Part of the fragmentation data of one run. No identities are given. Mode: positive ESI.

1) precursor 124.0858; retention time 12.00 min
strong (>30%): 124.0862
weak (<5%): 106.0373 83.0581 83.0503 115.9615

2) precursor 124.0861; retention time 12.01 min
strong (>30%): 124.0868
weak (<5%): 82.0639

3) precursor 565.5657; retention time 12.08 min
strong (>30%): 565.5667 282.2784 310.3137
medium (5-30%): 309.3244 327.3331 80.9459 299.3018 281.2992 474.4269 363.1801
weak (<5%): 283.2829 312.3222 99.0801 509.1266 562.6259 563.4022 390.6999 284.2637 311.3181 563.5400 539.7155 309.1134 310.8947 482.8821 543.4710 333.9110 409.1737 563.0135

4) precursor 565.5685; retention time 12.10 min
strong (>30%): 565.5660
medium (5-30%): 310.3095 282.2781 299.3042 327.3381 309.3282 281.2943 283.2846
weak (<5%): 328.3382 168.0311 89.0624 312.3198 311.3132 282.0113 184.8869 400.7301 302.8071 311.2013 173.9749 126.0275 282.9407 281.0524 299.0605 430.6751 211.0599 284.2856 383.3362 493.8099

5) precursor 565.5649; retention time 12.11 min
strong (>30%): 565.5664 282.2787 310.3098
medium (5-30%): 327.3360 283.2823 311.3169 309.3258 299.3032 281.2949
weak (<5%): 328.3370 301.3286 449.0802 547.5591 400.7355 90.9758 449.1750 445.8955 168.0447 196.8570 101.0674 271.2809 97.0637 562.5098 296.0172 223.0502 357.1657 174.0090 204.9776

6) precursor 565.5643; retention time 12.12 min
strong (>30%): 565.5693 282.2782 310.3119
medium (5-30%): 299.3029 281.2919 283.2838 311.3105 327.3419
weak (<5%): 309.3245 328.3402 300.3147 547.5618 563.3806 157.1218 117.0571 550.2829 257.0961 279.2341 228.0924 81.0702 332.9248 285.8137 358.7788 444.0905 527.2036 166.1285 298.2108 386.9433

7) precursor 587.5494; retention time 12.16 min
strong (>30%): 587.5490
medium (5-30%): 283.2651
weak (<5%): 283.8371 123.1154 584.4301 140.0629 261.1523 584.5139 282.8106 421.9806 313.0403 248.8503 285.2645 303.8059 584.6149 223.2077 249.0805 256.0533 416.0178 585.4694 217.0497 301.1663 425.7263 284.2659 425.2669 381.8880 423.7596

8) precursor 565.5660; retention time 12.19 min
strong (>30%): 565.5667 282.2784 310.3085
medium (5-30%): 299.3034 327.3336 311.3135 281.2946 309.3253 283.2820
weak (<5%): 300.3081 328.3356 312.3210 380.3012 300.3417 282.2147 299.2509 331.9170 138.9064 358.7422 548.5726 80.9505 404.9544 156.9485 268.8870 301.3062 547.5490 185.8888 325.3315

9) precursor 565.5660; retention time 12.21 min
strong (>30%): 565.5670 282.2789 310.3100
medium (5-30%): 311.3157 299.3047 327.3397 281.2938 283.2831 309.3262
weak (<5%): 328.3423 300.3009 312.3050 310.2610 135.0056 360.7612 311.1907 311.2566 311.8172

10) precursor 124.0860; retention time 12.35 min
strong (>30%): 124.0864
weak (<5%): 83.0571

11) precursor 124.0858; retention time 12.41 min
strong (>30%): 124.0864
weak (<5%): 95.0582

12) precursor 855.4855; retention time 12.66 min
strong (>30%): 855.4923 587.3793 105.0323
medium (5-30%): 588.3838 133.0643 589.3849 117.0897 578.3168 559.3944 504.3031 385.2410 517.3051 231.0972 546.3511 573.3640 115.0712 853.4980 733.4598 513.3641 535.3288 403.2457 434.2160 531.3209 101.0743 189.1016 308.0903 510.3912 270.1413

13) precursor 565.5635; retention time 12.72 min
strong (>30%): 282.2795 310.3121
medium (5-30%): 283.2801 327.3460 80.9473 299.3162 400.7346 280.2639 298.2921 311.3159 248.9984 254.8204 307.3123 309.3311 174.1127 141.1357 211.1599 281.3060 563.3753 281.2651 355.9135 453.7915 563.5804 279.2955 474.6782 562.3873 271.0874 309.2856

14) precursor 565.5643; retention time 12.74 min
strong (>30%): 565.5670 310.3105 282.2773
medium (5-30%): 563.5544 309.3281 281.2936 563.4537 311.3159 80.9472 283.2782 299.3026 327.3456 280.2570 308.2891 82.9549 425.9672
weak (<5%): 534.8608 295.8076 226.2093 279.2679 85.0993 400.7322 255.9644 328.3363 334.9753 101.0684 161.1300 284.2361

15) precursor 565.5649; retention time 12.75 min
strong (>30%): 282.2798 310.3127 565.5680
medium (5-30%): 309.3263 327.3370 299.3013 563.5015 283.2808 281.2890 311.3194 328.3450 563.5561 297.2926 563.3617 563.3918 563.4307 284.2934 83.0572 128.0517 300.3195
weak (<5%): 216.0019 310.2586 87.0796 208.1120 268.8600 280.2646 284.7990 331.9154

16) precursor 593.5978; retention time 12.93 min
strong (>30%): 310.3110 593.5992
medium (5-30%): 311.3148 309.3266 327.3323 328.3423
weak (<5%): 446.4062 255.2353 257.8720 338.3526 225.0430 224.9853 312.3145 284.8171 365.0989 223.0176 250.9775 402.7181 310.3586 155.1772 295.8851 337.3512 552.9901 200.8589 258.8197 355.0450 307.3315 308.2743

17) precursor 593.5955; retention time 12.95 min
strong (>30%): 593.6006 310.3101
medium (5-30%): 311.3108 327.3333 309.3281 299.0588
weak (<5%): 328.3433 327.3671 591.4040 308.2303 89.0752 215.9991 310.2655 548.8685 168.0373 302.8071 418.7037 409.4107 216.0594 221.0722 184.8887 190.0072 254.8548 440.7398 548.6014 557.7869 190.8911 355.3954

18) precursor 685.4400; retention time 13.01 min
strong (>30%): 685.4325
medium (5-30%): 175.1322 237.1531 610.7530 298.9760 291.2201 210.8948 526.8543 249.8699 108.0836 498.7209 647.6504
weak (<5%): 115.0757 407.3118 182.8946 234.0929 573.7100 323.2450 124.0448 166.1281 233.1081 342.7797 346.7733 665.5101 683.8152 174.8362 594.6218 159.1335

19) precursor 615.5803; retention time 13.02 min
strong (>30%): 615.5784
weak (<5%): 168.0415 215.9962 150.0264 493.4211 343.1355 80.9441 460.7041 80.9564 264.8503 284.8161 342.7747 597.6385 245.0423 348.7849 342.1323 384.7740 440.7199 604.7169 495.7585 360.9336 609.2123 612.4147

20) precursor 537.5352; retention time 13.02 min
strong (>30%): 282.2783 537.5368 281.2961
medium (5-30%): 283.2807 82.9441 299.3015 184.8902 185.8865 138.9043 462.7093
weak (<5%): 115.9635 465.7935 197.9132 254.8233 507.2395 437.3567 311.1081 140.0665 140.9060 175.0005 254.2443 300.3123 372.7461 399.2563 121.0973 127.0537 420.6712 421.8291

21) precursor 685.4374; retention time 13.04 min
strong (>30%): 685.4370
medium (5-30%): 117.0864 157.1226 319.9174 665.4525 532.0146 200.8681 115.0668 244.1644 621.4184 665.9412 342.7752 411.2642 175.1230 369.3521 667.6424 108.0856 318.3058 340.2303 360.7659 441.2056 559.5084 600.5617 603.0550
weak (<5%): 80.9439 317.8782 496.2649 507.0074

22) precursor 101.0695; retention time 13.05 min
strong (>30%): 101.0693
medium (5-30%): 98.0053

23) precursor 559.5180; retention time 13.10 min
strong (>30%): 559.5169
weak (<5%): 215.9965 256.2581 252.9026 173.9805 168.0376 476.8176 478.2302 375.7163 436.7003 163.9027 346.1488 455.7340 326.0269 346.7793 383.7679 326.7336 505.4459 541.4730 493.4790 497.3878

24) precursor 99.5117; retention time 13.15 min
strong (>30%): 97.0094 88.0039
medium (5-30%): 98.0063 78.9955 83.9950
weak (<5%): 97.0350 92.9481

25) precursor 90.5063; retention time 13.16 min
strong (>30%): 88.0033
medium (5-30%): 78.9985 88.9996 84.9947
weak (<5%): 79.9954 87.0040 84.9391 83.9367

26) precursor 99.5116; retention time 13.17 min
strong (>30%): 88.0037 97.0092
medium (5-30%): 98.0049 78.9997 83.9983 89.0016 97.1049 74.9378 96.0078 96.9849
weak (<5%): 92.9269

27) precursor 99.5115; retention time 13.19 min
strong (>30%): 97.0085 88.0037
medium (5-30%): 98.0049 78.9995 88.9998 83.9930 91.9616 96.0073 88.0484

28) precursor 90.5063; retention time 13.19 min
strong (>30%): 88.0041
medium (5-30%): 78.9990 89.0022 87.0019 79.9949
weak (<5%): 88.1124 83.9954 84.9421 88.0580 87.9564

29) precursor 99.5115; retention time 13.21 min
strong (>30%): 88.0040 97.0079
medium (5-30%): 98.0057 89.0046 78.9983
weak (<5%): 90.9684 97.1066

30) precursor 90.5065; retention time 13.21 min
strong (>30%): 88.0037
medium (5-30%): 89.0013 78.9984 87.0024
weak (<5%): 79.9978 77.9964

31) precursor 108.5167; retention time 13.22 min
strong (>30%): 98.0119 88.0024 97.0092 89.0094 90.9477 94.9534 79.9345

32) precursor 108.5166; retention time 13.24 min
strong (>30%): 87.0037 96.0087 98.0119
medium (5-30%): 89.9542 97.0102 100.0145 84.0030 89.0056 99.9324 79.0004 93.0072 88.0015 98.9479 99.9460

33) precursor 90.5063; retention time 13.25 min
strong (>30%): 88.0035 87.0028
medium (5-30%): 78.9992 89.0019 77.9983
weak (<5%): 83.9955 82.9964

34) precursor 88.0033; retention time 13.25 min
strong (>30%): 86.0065

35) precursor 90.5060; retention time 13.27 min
strong (>30%): 87.0036 88.0035
medium (5-30%): 89.0004 78.9988 77.9978
weak (<5%): 82.0130 84.9947 83.9977 85.0737

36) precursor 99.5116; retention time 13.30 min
strong (>30%): 97.0087 87.0031 88.0033
medium (5-30%): 98.0046 96.0072 78.9967 89.0019 93.0003 92.9542 77.9978 76.9966 79.9954

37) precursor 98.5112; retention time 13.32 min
strong (>30%): 87.0037 97.0083 96.0085 88.0035
medium (5-30%): 77.9993 78.9974 86.0041 85.8755

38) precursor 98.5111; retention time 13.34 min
strong (>30%): 87.0031 96.0089
medium (5-30%): 97.0081 88.0031 77.9966 78.9986 82.9941
weak (<5%): 86.0059 90.9512 94.1030 96.1039 74.9380

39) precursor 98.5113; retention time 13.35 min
strong (>30%): 87.0033 96.0087
medium (5-30%): 77.9978 88.0037 90.9464 86.0055 82.9945 95.0101
weak (<5%): 97.0055 96.0492

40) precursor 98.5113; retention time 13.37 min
strong (>30%): 87.0037 96.0080
medium (5-30%): 77.9983 86.0050 97.0071 90.9465 82.9936 88.0023
weak (<5%): 77.0041 96.0801 88.0239 94.0772 95.0105

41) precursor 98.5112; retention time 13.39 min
strong (>30%): 87.0027 96.0087
medium (5-30%): 77.9986 97.0072 88.0036 82.9960
weak (<5%): 95.0124 90.9451 91.0062 87.0723 83.9925

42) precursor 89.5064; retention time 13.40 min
strong (>30%): 87.0036
medium (5-30%): 77.9982
weak (<5%): 86.0060 88.0055 82.9951 79.0153 87.0730 82.8694

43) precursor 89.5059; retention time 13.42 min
strong (>30%): 87.0033
medium (5-30%): 77.9981 86.0054
weak (<5%): 82.9952 88.0031 74.9961

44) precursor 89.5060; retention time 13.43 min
strong (>30%): 87.0032
medium (5-30%): 77.9971 86.0060
weak (<5%): 77.0001 82.9950

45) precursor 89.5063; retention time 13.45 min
strong (>30%): 87.0033
medium (5-30%): 77.9975 86.0051
weak (<5%): 77.0027 88.0032 78.0723 78.0490

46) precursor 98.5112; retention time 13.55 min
strong (>30%): 87.0029 96.0090 77.9999
medium (5-30%): 86.0056 81.9964 97.0088 83.0478 89.9068

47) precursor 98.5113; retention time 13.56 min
strong (>30%): 87.0033 96.0087
medium (5-30%): 86.0078

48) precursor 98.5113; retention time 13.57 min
strong (>30%): 96.0093 87.0020 97.0077
medium (5-30%): 90.9575 77.9984

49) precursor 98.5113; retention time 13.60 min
strong (>30%): 87.0037 96.0086 77.9976
medium (5-30%): 97.0102 86.0073 90.9473

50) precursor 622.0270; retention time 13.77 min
strong (>30%): 622.0283
medium (5-30%): 540.0007 442.8314 467.9362 227.9279 478.9994 453.3807 366.6884 584.8530 265.9378 318.9065 333.0056 478.0000 540.0358 557.6573 558.7775 424.7014 170.9537 353.9527 420.8284 171.0558 250.8846 308.7699 366.0359 519.7274 190.8396 286.9138 232.9496

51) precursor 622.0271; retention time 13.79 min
strong (>30%): 622.0247
medium (5-30%): 539.9882 290.9258 309.9507 371.7553 311.9804 495.9968 236.9293 242.9283 311.9453 415.9700 115.0388 422.7435 475.8124 475.9650
weak (<5%): 248.9160 287.9462 342.9534 500.2474 244.9307 246.9198 353.9453 375.2174 532.6031 238.9953 247.9346 533.5946 559.0162

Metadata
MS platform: maXis
This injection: method: maXis; material: danofloxacin; run type: standard
Project: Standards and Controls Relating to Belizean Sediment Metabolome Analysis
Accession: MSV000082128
